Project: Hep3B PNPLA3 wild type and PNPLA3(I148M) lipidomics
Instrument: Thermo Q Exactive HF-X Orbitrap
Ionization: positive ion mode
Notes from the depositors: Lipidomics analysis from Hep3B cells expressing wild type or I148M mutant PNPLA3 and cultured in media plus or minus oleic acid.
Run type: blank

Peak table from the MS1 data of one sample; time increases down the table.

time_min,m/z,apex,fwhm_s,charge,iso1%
10.78,420.3465,8.0e4,9,-,-
10.80,528.4109,1.0e5,99,-,-
10.80,753.6640,8.4e4,12,-,-
10.81,244.0856,7.8e4,36,-,-
10.83,739.7456,9.4e4,18,-,-
10.83,629.3725,9.0e4,14,-,-
10.83,922.6663,7.7e4,31,-,-
10.83,718.5292,7.7e4,32,-,-
10.84,437.4351,1.6e5,44,-,-
10.84,371.3153,8.5e4,10,-,-
10.84,427.2457,8.2e4,11,-,-
10.84,408.9223,8.1e4,32,-,-
10.84,772.6916,7.8e4,14,-,-
10.84,335.2195,7.7e4,52,-,-
10.86,454.4616,1.2e5,36,-,-
10.86,732.6617,1.2e5,20,-,-
10.87,1026.3002,1.7e5,7,1,86
10.87,266.1386,9.0e4,25,-,-
10.87,690.5271,8.1e4,34,-,-
10.89,950.8008,1.7e5,12,1,64
10.89,1025.2983,1.6e5,7,-,-
10.89,602.4737,9.5e4,51,-,-
10.89,879.6450,9.2e4,11,-,-
10.89,586.4785,9.1e4,39,-,-
10.89,452.3578,8.8e4,50,-,-
10.89,256.1541,8.8e4,30,-,-
10.89,646.5002,8.0e4,37,-,-
10.92,955.7562,1.2e5,14,1,74
10.92,255.1952,1.2e5,49,-,-
10.92,933.7751,1.0e5,6,-,-
10.92,333.2997,8.4e4,16,-,-
10.92,227.1275,8.1e4,42,-,-
10.94,214.2993,1.6e5,12,-,-
10.94,304.1752,1.0e5,43,-,-
10.94,349.2712,8.2e4,41,-,-
10.94,299.1831,7.6e4,8,-,-
10.95,340.9352,1.0e5,68,-,-
10.97,425.3656,9.8e4,26,-,-
10.97,484.4118,8.5e4,5,-,-
10.97,849.6336,8.5e4,27,-,-
